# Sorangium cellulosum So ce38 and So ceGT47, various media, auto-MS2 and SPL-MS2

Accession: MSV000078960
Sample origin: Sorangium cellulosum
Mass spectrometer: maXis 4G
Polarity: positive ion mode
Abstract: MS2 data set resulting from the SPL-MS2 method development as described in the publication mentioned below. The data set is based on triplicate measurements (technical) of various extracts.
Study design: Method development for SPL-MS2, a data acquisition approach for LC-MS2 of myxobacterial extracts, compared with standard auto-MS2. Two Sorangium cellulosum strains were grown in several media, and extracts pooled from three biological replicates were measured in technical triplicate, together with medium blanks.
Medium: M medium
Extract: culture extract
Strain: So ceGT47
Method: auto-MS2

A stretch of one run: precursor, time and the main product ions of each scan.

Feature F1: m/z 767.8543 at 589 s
idx,mass,Abundance
1,201.164,4.6
2,203.179,11.6
3,207.174,6.4
4,217.196,8.5
5,219.175,4.4
6,221.191,6.9
7,229.196,5.1
8,233.190,4.2
9,245.188,4.2
10,247.205,11.8
11,315.267,8.1
12,383.330,9.9
13,405.350,16.1
14,411.363,4.7
15,423.361,100.0
16,424.364,30.3
17,425.370,6.3
18,441.371,92.7
19,442.375,27.5
20,581.381,4.4
21,599.393,9.4
22,600.395,7.0

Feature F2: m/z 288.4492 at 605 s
idx,mass,Abundance
1,270.278,100.0
2,271.282,20.2

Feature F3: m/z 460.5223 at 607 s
idx,mass,Abundance
1,250.253,10.9
2,262.252,15.6
3,264.271,3.0
4,280.263,100.0
5,281.267,17.2
6,292.264,3.3
7,312.288,2.8
8,322.274,3.3

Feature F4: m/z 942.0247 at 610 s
idx,mass,Abundance
1,159.028,4.1
2,203.178,3.0
3,215.180,3.0
4,245.189,11.6
5,259.206,3.2
6,269.067,3.2
7,305.085,3.7
8,309.120,2.9
9,313.256,3.4
10,381.313,7.8
11,403.336,2.9
12,409.343,5.7
13,421.345,37.4
14,422.348,14.2
15,439.356,100.0
16,440.359,35.5
17,441.364,5.8
18,597.378,9.5
19,598.377,6.5
20,615.387,3.1
21,724.393,2.9
22,795.451,3.0

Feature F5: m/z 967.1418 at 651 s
idx,mass,Abundance
1,332.221,3.0
2,360.217,3.0
3,368.293,2.3
4,378.226,3.6
5,394.310,3.2
6,420.289,2.5
7,438.300,13.1
8,439.301,4.3
9,456.310,62.8
10,457.313,18.7
11,458.316,2.9
12,474.321,100.0
13,475.324,31.4
14,476.327,4.7

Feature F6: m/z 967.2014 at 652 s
idx,mass,Abundance
1,287.163,2.8
2,332.222,3.0
3,360.215,2.7
4,368.296,2.9
5,378.227,3.3
6,394.309,2.4
7,420.287,3.1
8,438.300,11.9
9,439.300,5.2
10,456.310,45.4
11,457.312,15.0
12,458.318,2.5
13,474.321,100.0
14,475.324,34.4
15,476.328,9.3
16,947.630,2.3

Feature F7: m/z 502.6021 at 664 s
idx,mass,Abundance
1,160.097,100.0
2,161.099,15.8
3,171.117,10.3
4,187.149,14.0
5,202.108,10.9
6,213.163,14.7
7,215.143,11.1
8,270.166,19.1
9,284.184,11.1
10,343.185,13.1
11,378.263,55.0
12,379.267,18.1
13,406.260,23.0
14,484.341,10.0

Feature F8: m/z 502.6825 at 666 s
idx,mass,Abundance
1,160.097,100.0
2,161.100,13.3
3,172.097,6.5
4,173.133,6.8
5,184.097,4.5
6,185.133,4.5
7,187.148,8.2
8,197.133,5.1
9,201.163,5.0
10,202.107,18.0
11,215.144,5.1
12,233.154,4.5
13,270.168,9.1
14,310.201,4.7
15,336.216,5.8
16,360.249,5.1
17,378.263,40.9
18,379.266,11.8
19,406.258,33.9
20,407.261,8.7
21,484.342,16.0
22,485.345,7.5

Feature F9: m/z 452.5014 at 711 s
idx,mass,Abundance
1,216.063,3.2
2,237.221,3.6
3,280.263,13.7
4,281.266,3.6
5,311.258,100.0
6,312.261,23.4
7,313.263,2.7

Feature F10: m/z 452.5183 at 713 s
idx,mass,Abundance
1,216.062,4.4
2,219.210,2.0
3,237.222,4.5
4,280.263,11.9
5,281.266,2.4
6,311.258,100.0
7,312.261,21.9
8,313.264,2.4

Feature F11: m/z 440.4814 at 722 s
idx,mass,Abundance
1,216.063,5.6
2,268.264,16.7
3,269.270,6.1
4,299.257,100.0
5,300.261,29.9
6,301.264,6.9

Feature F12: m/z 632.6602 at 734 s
idx,mass,Abundance
1,165.127,5.0
2,222.094,11.7
3,250.126,100.0
4,251.129,15.3
5,252.123,6.0
6,278.121,28.7
7,296.130,5.0
8,320.130,6.0
9,414.209,5.3
10,424.193,10.8
11,442.204,19.0
12,460.214,16.5
13,461.217,5.8
14,542.307,5.6
15,560.318,11.2
16,561.318,5.1
17,578.328,11.6
18,579.330,6.9
19,596.338,25.5
20,597.342,8.7
21,614.349,14.9
22,615.353,7.2

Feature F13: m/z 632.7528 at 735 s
idx,mass,Abundance
1,222.094,16.5
2,250.126,100.0
3,251.129,20.7
4,252.122,6.8
5,278.121,33.6
6,279.125,5.2
7,296.129,5.6
8,396.197,8.6
9,414.208,7.8
10,424.194,11.4
11,442.203,18.7
12,443.206,5.2
13,460.214,19.0
14,542.307,6.0
15,560.317,10.8
16,561.320,6.2
17,578.328,13.3
18,579.332,5.8
19,596.338,28.8
20,597.341,10.2
21,614.349,16.4
22,615.351,10.7

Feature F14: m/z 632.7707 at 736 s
idx,mass,Abundance
1,222.094,13.8
2,249.118,6.1
3,250.126,100.0
4,251.128,15.9
5,278.121,31.8
6,320.133,5.7
7,382.180,7.1
8,396.197,7.2
9,414.208,6.5
10,424.193,13.1
11,442.204,18.2
12,443.208,7.7
13,460.213,17.1
14,461.218,6.3
15,542.304,6.6
16,560.319,10.4
17,578.330,10.5
18,579.328,5.9
19,596.338,19.8
20,597.340,15.9
21,614.350,15.8
22,615.353,8.9

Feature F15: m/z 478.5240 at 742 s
idx,mass,Abundance
1,193.155,3.5
2,198.053,3.0
3,216.063,4.6
4,263.236,12.6
5,306.279,15.7
6,307.279,3.4
7,311.258,18.0
8,337.273,100.0
9,338.277,31.4
10,339.277,4.1

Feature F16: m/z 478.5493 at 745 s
idx,mass,Abundance
1,216.063,2.3
2,263.236,2.7
3,306.278,16.2
4,307.283,4.3
5,311.256,4.3
6,319.263,2.5
7,337.273,100.0
8,338.277,28.6
9,339.279,3.6

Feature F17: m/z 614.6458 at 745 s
idx,mass,Abundance
1,250.126,100.0
2,251.128,16.2
3,266.121,9.1
4,267.126,8.7
5,268.137,11.0
6,278.121,30.6
7,279.122,9.5
8,296.131,7.2
9,354.188,10.3
10,372.199,21.9
11,373.200,7.3
12,382.183,8.8
13,384.200,8.1
14,414.210,16.0
15,415.210,7.3
16,442.203,16.4
17,443.206,7.2
18,460.214,19.6
19,578.328,20.3
20,579.329,12.3
21,596.338,31.0
22,597.341,14.5

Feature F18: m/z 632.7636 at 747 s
idx,mass,Abundance
1,250.126,100.0
2,251.129,16.0
3,266.121,5.6
4,268.136,6.6
5,278.121,22.0
6,279.124,3.9
7,296.132,3.8
8,354.188,12.6
9,372.198,12.1
10,396.198,5.4
11,414.208,7.5
12,424.193,4.9
13,442.204,11.8
14,460.215,17.6
15,461.218,5.5
16,560.318,7.0
17,578.329,19.5
18,579.332,9.0
19,596.340,33.3
20,597.342,13.3
21,614.350,28.6
22,615.353,9.8

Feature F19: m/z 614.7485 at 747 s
idx,mass,Abundance
1,250.126,100.0
2,251.129,12.5
3,252.122,6.3
4,266.120,8.6
5,268.135,10.5
6,278.120,27.7
7,296.132,6.1
8,354.188,8.9
9,358.183,5.8
10,372.198,13.5
11,382.182,5.7
12,396.198,7.2
13,400.192,5.2
14,414.209,8.9
15,442.202,11.7
16,460.214,18.7
17,461.217,7.3
18,560.317,11.9
19,578.327,26.7
20,579.330,13.7
21,596.338,33.9
22,597.341,13.0

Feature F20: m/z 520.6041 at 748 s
idx,mass,Abundance
1,166.063,2.6
2,184.074,100.0
3,185.076,5.7
4,258.110,10.2
5,337.273,8.3
6,338.275,3.5
7,502.327,18.8
8,503.331,6.2

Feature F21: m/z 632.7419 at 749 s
idx,mass,Abundance
1,250.126,100.0
2,251.129,13.8
3,252.123,4.8
4,266.120,4.9
5,268.136,7.1
6,278.121,25.2
7,296.131,4.8
8,354.188,12.5
9,372.198,11.8
10,396.198,8.6
11,414.209,8.1
12,424.193,5.2
13,442.203,12.9
14,460.214,20.8
15,461.217,5.3
16,560.318,6.5
17,578.328,21.5
18,579.332,6.5
19,596.339,38.3
20,597.341,15.1
21,614.350,28.9
22,615.352,10.8

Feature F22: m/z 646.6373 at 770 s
idx,mass,Abundance
1,250.126,100.0
2,251.129,13.2
3,252.122,8.0
4,266.121,6.7
5,268.136,9.2
6,278.120,19.6
7,368.203,6.2
8,386.213,9.6
9,398.215,6.1
10,410.214,11.5
11,428.224,9.5
12,438.208,5.5
13,456.219,13.4
14,468.254,5.5
15,474.229,15.6
16,574.334,9.2
17,592.343,23.7
18,593.347,10.4
19,610.354,40.9
20,611.357,18.3
21,628.366,23.1
22,629.368,10.7

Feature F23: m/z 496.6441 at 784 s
idx,mass,Abundance
1,184.073,100.0
2,185.076,8.1
3,258.110,10.6
4,313.273,14.3
5,314.277,3.4
6,399.176,3.6
7,401.191,11.0
8,402.194,3.0
9,419.255,3.3
10,478.329,18.2
11,479.330,6.3

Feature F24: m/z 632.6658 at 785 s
idx,mass,Abundance
1,165.128,9.8
2,222.096,7.7
3,250.126,100.0
4,251.129,15.3
5,266.118,6.5
6,278.121,23.1
7,354.187,10.0
8,372.196,16.1
9,382.185,7.5
10,424.193,10.7
11,442.203,19.9
12,443.210,10.3
13,460.214,14.0
14,495.473,10.3
15,542.302,7.5
16,560.311,7.3
17,578.328,16.9
18,579.331,7.5
19,596.339,21.9
20,597.338,11.1
21,614.347,22.0
22,615.350,8.8

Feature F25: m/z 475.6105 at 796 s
idx,mass,Abundance
1,171.117,46.6
2,173.133,50.0
3,183.116,41.7
4,185.132,59.4
5,187.148,52.9
6,199.148,70.2
7,201.164,66.7
8,209.132,58.8
9,211.148,59.5
10,213.164,70.2
11,217.159,46.2
12,223.148,52.2
13,225.163,42.9
14,229.158,50.4
15,237.164,41.8
16,285.149,57.3
17,287.164,41.6
18,303.159,52.2
19,343.188,43.7
20,439.283,86.3
21,457.294,100.0
22,458.297,47.9

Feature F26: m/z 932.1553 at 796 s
idx,mass,Abundance
1,175.148,20.0
2,187.148,27.9
3,191.144,20.9
4,193.159,49.1
5,201.164,28.2
6,203.180,25.8
7,213.164,20.5
8,215.179,22.9
9,259.206,25.0
10,421.273,24.2
11,439.284,48.8
12,457.294,39.8
13,747.445,19.8
14,799.478,21.2
15,817.486,40.7
16,818.492,26.6
17,877.559,19.5
18,895.570,52.8
19,896.572,30.4
20,913.582,100.0
21,914.585,59.1
22,915.587,24.9

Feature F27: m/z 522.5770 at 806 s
idx,mass,Abundance
1,184.073,100.0
2,185.077,11.2
3,258.110,7.6
4,339.287,12.3
5,340.292,5.1
6,445.271,2.1
7,504.343,15.1
8,505.344,4.4

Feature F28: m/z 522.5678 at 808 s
idx,mass,Abundance
1,184.073,100.0
2,185.077,7.2
3,240.098,2.1
4,258.110,9.5
5,337.271,2.0
6,339.289,17.2
7,340.291,2.1
8,441.368,2.5
9,445.266,3.5
10,491.301,2.3
11,504.343,19.4
12,505.346,7.4
13,506.351,2.5

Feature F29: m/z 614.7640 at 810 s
idx,mass,Abundance
1,250.126,100.0
2,251.129,13.7
3,266.121,7.6
4,268.136,21.5
5,269.140,4.6
6,278.120,21.2
7,279.126,5.2
8,283.205,4.7
9,311.199,4.6
10,372.199,4.8
11,388.193,4.8
12,442.204,18.9
13,443.203,9.5
14,460.214,45.7
15,461.216,11.8
16,462.218,4.9
17,560.319,4.4
18,578.327,17.4
19,579.328,8.8
20,596.339,66.8
21,597.341,30.3
22,598.339,9.8

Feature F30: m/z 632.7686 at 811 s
idx,mass,Abundance
1,250.126,100.0
2,251.129,16.5
3,252.122,4.8
4,266.120,6.5
5,268.136,25.2
6,269.140,4.2
7,278.121,20.2
8,296.131,5.8
9,372.198,6.0
10,442.204,25.0
11,443.207,7.0
12,460.214,46.7
13,461.218,11.4
14,560.317,4.3
15,578.329,15.7
16,579.332,5.2
17,596.339,54.9
18,597.342,23.3
19,598.343,7.0
20,614.350,27.4
21,615.352,13.2
22,616.354,4.2

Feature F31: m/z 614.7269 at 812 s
idx,mass,Abundance
1,250.126,100.0
2,251.128,15.0
3,252.122,3.6
4,266.119,8.1
5,268.136,25.8
6,269.139,3.5
7,278.120,20.0
8,358.182,3.7
9,372.197,6.4
10,400.190,3.8
11,414.207,4.4
12,424.193,3.9
13,442.203,25.8
14,443.207,7.1
15,460.214,45.3
16,461.218,14.1
17,560.318,3.6
18,578.328,16.0
19,579.332,6.5
20,596.339,73.5
21,597.340,29.8
22,598.343,10.6

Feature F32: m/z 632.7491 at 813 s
idx,mass,Abundance
1,250.126,100.0
2,251.129,15.4
3,252.122,4.0
4,266.121,6.2
5,268.136,25.4
6,278.121,20.3
7,279.123,3.9
8,296.131,5.9
9,372.198,5.5
10,414.208,3.9
11,442.204,24.1
12,443.207,5.5
13,460.214,43.1
14,461.217,12.6
15,560.318,5.0
16,578.329,14.4
17,579.331,5.3
18,596.340,54.5
19,597.342,26.3
20,598.343,6.7
21,614.349,27.8
22,615.353,11.2

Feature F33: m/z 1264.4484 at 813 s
idx,mass,Abundance
1,250.127,5.7
2,460.213,9.8
3,461.219,2.3
4,578.328,4.4
5,579.334,2.5
6,596.339,47.6
7,597.342,19.2
8,598.345,5.4
9,614.350,100.0
10,615.353,37.1
11,616.353,10.8
12,617.356,3.3

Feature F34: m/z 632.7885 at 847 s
idx,mass,Abundance
1,189.127,7.4
2,250.126,100.0
3,251.129,21.3
4,266.120,18.1
5,268.136,13.0
6,278.120,29.0
7,296.131,7.4
8,354.188,16.1
9,372.198,21.2
10,384.198,8.1
11,400.192,14.7
12,402.209,9.8
13,430.204,9.3
14,442.203,14.8
15,460.214,18.5
16,560.316,15.5
17,578.329,47.0
18,579.331,21.1
19,596.339,68.6
20,597.342,32.4
21,598.344,7.7
22,614.350,9.2

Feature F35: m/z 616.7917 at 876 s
idx,mass,Abundance
1,250.126,96.9
2,251.129,19.8
3,266.121,11.0
4,267.127,6.0
5,268.136,30.5
6,278.120,12.4
7,296.131,8.1
8,320.130,6.1
9,372.198,7.5
10,398.214,5.8
11,408.199,6.0
12,426.209,43.0
13,427.212,12.4
14,444.219,100.0
15,445.223,28.9
16,446.221,6.5
17,562.332,10.2
18,580.345,27.7
19,581.346,10.7
20,598.355,75.3
21,599.358,31.7
22,600.358,10.5

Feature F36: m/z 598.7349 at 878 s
idx,mass,Abundance
1,177.093,7.6
2,250.126,100.0
3,251.128,17.4
4,252.124,11.3
5,266.122,18.8
6,268.134,19.5
7,278.122,26.3
8,279.125,7.8
9,372.196,11.5
10,373.200,9.7
11,398.213,16.5
12,408.201,7.8
13,426.210,40.5
14,427.211,18.8
15,444.220,75.7
16,445.222,21.1
17,561.292,10.8
18,562.333,22.0
19,580.344,51.5
20,581.347,12.9

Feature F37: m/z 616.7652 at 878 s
idx,mass,Abundance
1,250.126,81.2
2,251.129,11.9
3,266.120,10.2
4,267.127,5.2
5,268.136,27.2
6,278.121,13.9
7,296.131,6.1
8,354.188,6.6
9,372.197,6.6
10,398.214,4.9
11,408.198,4.9
12,426.209,38.1
13,427.211,12.3
14,444.220,100.0
15,445.223,30.9
16,446.220,7.0
17,562.336,9.0
18,580.344,22.1
19,581.348,10.7
20,598.355,55.4
21,599.357,28.8
22,600.358,9.7

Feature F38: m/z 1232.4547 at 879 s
idx,mass,Abundance
1,444.218,24.5
2,445.221,5.6
3,562.339,8.2
4,563.342,4.4
5,580.345,22.3
6,581.348,12.1
7,598.354,100.0
8,599.356,51.2
9,600.359,15.7
10,601.346,3.8
11,610.565,4.4
12,638.345,3.6

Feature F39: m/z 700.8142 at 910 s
idx,mass,Abundance
1,304.296,7.3
2,306.279,15.2
3,438.296,5.5
4,533.492,10.4
5,540.516,7.5
6,558.522,13.7
7,559.508,100.0
8,560.511,52.2
9,561.514,9.6

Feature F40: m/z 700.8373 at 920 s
idx,mass,Abundance
1,279.267,3.7
2,304.300,4.0
3,306.277,9.0
4,463.340,4.0
5,509.489,5.5
6,533.491,12.2
7,540.512,5.5
8,558.522,8.7
9,559.507,100.0
10,560.510,36.7
11,561.515,5.8
12,661.984,4.7

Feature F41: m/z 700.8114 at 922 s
idx,mass,Abundance
1,261.258,6.4
2,279.268,5.9
3,302.283,4.6
4,306.279,4.5
5,533.489,7.2
6,540.517,7.9
7,558.522,10.4
8,559.508,100.0
9,560.510,40.3
10,561.515,20.8
11,644.418,6.1

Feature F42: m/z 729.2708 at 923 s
idx,mass,Abundance
1,207.213,6.9
2,285.257,13.0
3,286.273,5.3
4,302.284,15.1
5,362.305,5.8
6,364.321,21.0
7,365.323,7.3
8,366.326,4.2
9,550.497,7.0
10,559.506,28.2
11,560.509,8.8
12,561.517,5.5
13,568.507,17.8
14,569.513,6.2
15,570.523,30.5
16,571.526,15.7
17,572.533,6.9
18,586.518,33.4
19,587.525,20.3
20,588.533,100.0
21,589.535,39.8
22,590.542,10.2

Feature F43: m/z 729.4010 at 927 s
idx,mass,Abundance
1,207.211,7.8
2,285.257,26.8
3,286.265,5.4
4,292.263,5.0
5,302.285,16.9
6,362.304,5.3
7,364.320,21.2
8,365.324,6.7
9,550.496,7.0
10,552.509,4.9
11,559.508,24.2
12,560.513,7.1
13,568.508,8.6
14,569.514,5.0
15,570.525,49.0
16,571.526,21.0
17,572.535,6.0
18,586.519,30.3
19,587.520,14.1
20,588.534,100.0
21,589.537,42.6
22,590.542,9.0

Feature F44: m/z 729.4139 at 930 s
idx,mass,Abundance
1,207.212,9.5
2,279.269,6.4
3,285.257,31.6
4,286.263,6.1
5,302.284,17.2
6,364.321,23.1
7,552.514,5.2
8,559.507,20.9
9,560.514,5.3
10,561.520,8.3
11,568.506,9.6
12,569.511,7.6
13,570.522,49.1
14,571.528,16.2
15,586.517,31.2
16,587.522,15.9
17,588.533,100.0
18,589.537,46.7
19,590.541,17.6
20,591.541,5.0
21,681.412,5.3
22,711.540,5.7

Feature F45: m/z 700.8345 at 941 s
idx,mass,Abundance
1,306.280,6.3
2,307.280,4.1
3,321.280,5.3
4,533.488,5.7
5,540.515,5.1
6,541.512,4.9
7,558.521,10.4
8,559.507,100.0
9,560.510,40.5
10,561.512,6.9

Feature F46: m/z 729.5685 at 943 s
idx,mass,Abundance
1,207.211,6.9
2,285.257,23.3
3,286.261,3.7
4,302.284,10.6
5,304.297,3.3
6,362.306,5.0
7,364.320,17.0
8,365.322,4.6
9,552.519,4.1
10,559.508,11.8
11,560.511,5.8
12,561.523,6.6
13,568.508,7.8
14,569.509,3.9
15,570.523,32.9
16,571.527,20.3
17,572.531,4.4
18,586.518,19.4
19,587.522,7.0
20,588.534,100.0
21,589.537,38.9
22,590.541,7.0

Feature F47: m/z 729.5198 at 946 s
idx,mass,Abundance
1,207.211,8.0
2,285.257,16.5
3,286.263,5.6
4,302.283,18.1
5,362.306,4.8
6,364.320,18.2
7,365.324,5.6
8,550.494,4.9
9,559.507,14.4
10,560.511,4.2
11,561.520,4.6
12,568.506,8.5
13,569.511,6.0
14,570.523,40.0
15,571.525,18.1
16,572.532,5.0
17,586.519,21.4
18,587.524,5.9
19,588.534,100.0
20,589.538,42.4
21,590.541,9.5
22,711.536,4.6

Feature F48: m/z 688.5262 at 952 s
idx,mass,Abundance
1,239.238,11.4
2,267.270,8.3
3,306.279,8.1
4,313.274,14.5
5,353.265,29.8
6,354.268,30.3
7,355.272,20.8
8,359.243,7.8
9,360.239,5.5
10,383.257,9.3
11,387.200,11.2
12,405.217,7.8
13,479.249,10.4
14,481.248,5.8
15,547.507,100.0
16,548.510,34.1
17,549.479,6.9
18,549.511,9.7

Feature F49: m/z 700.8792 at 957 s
idx,mass,Abundance
1,261.262,3.4
2,279.269,5.3
3,306.279,7.6
4,332.292,3.5
5,353.263,4.8
6,389.266,3.5
7,395.253,5.5
8,533.489,6.3
9,540.508,3.6
10,541.519,3.4
11,558.522,6.0
12,559.506,100.0
13,560.511,31.2
14,561.513,12.4
15,636.526,3.4
16,697.441,3.1

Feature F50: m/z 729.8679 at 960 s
idx,mass,Abundance
1,207.211,8.4
2,285.258,21.1
3,286.265,3.3
4,302.284,10.6
5,304.298,2.7
6,364.322,13.8
7,365.324,7.1
8,553.517,3.1
9,559.509,10.5
10,560.515,4.8
11,561.523,5.7
12,568.507,3.8
13,569.508,3.8
14,570.523,34.7
15,571.527,18.1
16,572.535,5.6
17,586.517,12.1
18,587.521,7.9
19,588.534,100.0
20,589.537,32.2
21,590.541,14.6
22,668.500,2.8

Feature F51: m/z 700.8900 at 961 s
idx,mass,Abundance
1,261.257,5.4
2,279.267,6.5
3,304.299,4.5
4,306.278,12.8
5,307.282,5.4
6,334.307,4.1
7,533.495,5.6
8,540.512,8.0
9,542.527,4.2
10,558.521,10.5
11,559.508,100.0
12,560.511,49.1
13,561.514,10.0

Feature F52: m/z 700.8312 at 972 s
idx,mass,Abundance
1,245.227,5.6
2,263.236,4.1
3,279.269,7.4
4,306.278,13.9
5,307.279,5.9
6,395.253,6.2
7,533.495,4.6
8,540.510,4.1
9,558.525,7.6
10,559.507,100.0
11,560.509,36.7
12,561.514,7.3

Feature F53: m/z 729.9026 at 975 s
idx,mass,Abundance
1,207.211,3.8
2,285.257,18.0
3,286.262,4.2
4,302.284,10.2
5,303.286,3.7
6,304.300,3.9
7,362.304,4.3
8,364.321,15.1
9,365.323,4.0
10,559.506,14.8
11,560.510,7.4
12,568.509,6.4
13,569.511,4.5
14,570.523,37.5
15,571.526,22.1
16,572.530,5.5
17,586.518,14.1
18,587.521,8.5
19,588.534,100.0
20,589.536,39.7
21,590.540,10.3
22,711.542,3.9

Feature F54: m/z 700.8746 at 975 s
idx,mass,Abundance
1,279.267,5.8
2,306.277,8.4
3,321.279,4.7
4,395.249,5.5
5,533.490,4.6
6,542.527,4.9
7,558.524,4.9
8,559.507,100.0
9,560.512,44.6
10,561.516,14.8
11,571.528,4.2
12,586.518,4.1
13,588.535,14.9

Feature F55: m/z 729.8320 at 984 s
idx,mass,Abundance
1,207.211,4.6
2,266.248,4.6
3,285.258,20.2
4,286.264,4.7
5,302.283,13.7
6,303.287,5.6
7,304.299,7.3
8,362.305,6.5
9,364.319,25.3
10,365.323,7.7
11,551.502,3.9
12,552.514,5.0
13,559.508,18.4
14,560.510,6.0
15,568.506,5.4
16,570.523,48.3
17,571.528,21.8
18,586.519,16.1
19,587.522,7.1
20,588.534,100.0
21,589.537,50.9
22,590.544,10.8

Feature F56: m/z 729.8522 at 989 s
idx,mass,Abundance
1,207.210,6.0
2,285.257,17.5
3,302.285,12.6
4,304.301,5.3
5,362.303,5.2
6,363.307,3.9
7,364.320,19.3
8,365.324,4.1
9,550.496,4.6
10,552.510,7.8
11,559.507,15.6
12,560.509,4.1
13,568.506,6.4
14,569.509,5.0
15,570.523,45.9
16,571.526,19.4
17,572.529,4.1
18,586.520,12.0
19,587.521,9.0
20,588.534,100.0
21,589.537,44.6
22,590.542,12.3

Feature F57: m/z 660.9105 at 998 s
idx,mass,Abundance
1,173.021,12.6
2,221.227,7.9
3,263.273,14.7
4,279.268,42.0
5,281.284,8.2
6,297.277,15.2
7,395.254,29.2
8,396.258,5.2
9,521.493,22.7
10,522.491,8.1
11,615.467,5.9
12,617.487,100.0
13,618.492,32.3
14,619.495,12.5
15,650.514,6.6

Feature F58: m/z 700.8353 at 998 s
idx,mass,Abundance
1,279.269,6.6
2,287.270,4.3
3,306.280,7.3
4,321.277,5.5
5,540.512,5.0
6,558.523,7.8
7,559.507,100.0
8,560.509,40.9
9,561.512,10.7
10,617.484,5.4

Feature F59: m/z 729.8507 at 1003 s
idx,mass,Abundance
1,207.211,4.2
2,285.257,16.4
3,286.261,5.1
4,302.283,9.6
5,304.299,9.5
6,362.304,5.4
7,364.321,17.7
8,552.511,6.6
9,559.505,13.8
10,560.512,8.1
11,568.506,6.1
12,569.508,4.1
13,570.522,41.5
14,571.526,20.7
15,572.526,4.0
16,586.518,12.9
17,587.520,8.0
18,588.534,100.0
19,589.537,35.4
20,590.540,14.6
21,660.535,6.4
22,711.541,5.3

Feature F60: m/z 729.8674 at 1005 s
idx,mass,Abundance
1,207.211,4.8
2,285.258,23.2
3,286.262,5.1
4,302.284,11.5
5,304.299,11.1
6,364.321,21.1
7,365.322,3.8
8,552.514,6.9
9,559.507,16.2
10,560.512,7.2
11,568.510,7.2
12,569.512,4.5
13,570.523,48.3
14,571.526,19.7
15,572.534,5.7
16,573.543,3.5
17,586.518,17.4
18,587.520,13.0
19,588.534,100.0
20,589.537,45.3
21,590.542,14.8
22,711.537,4.4
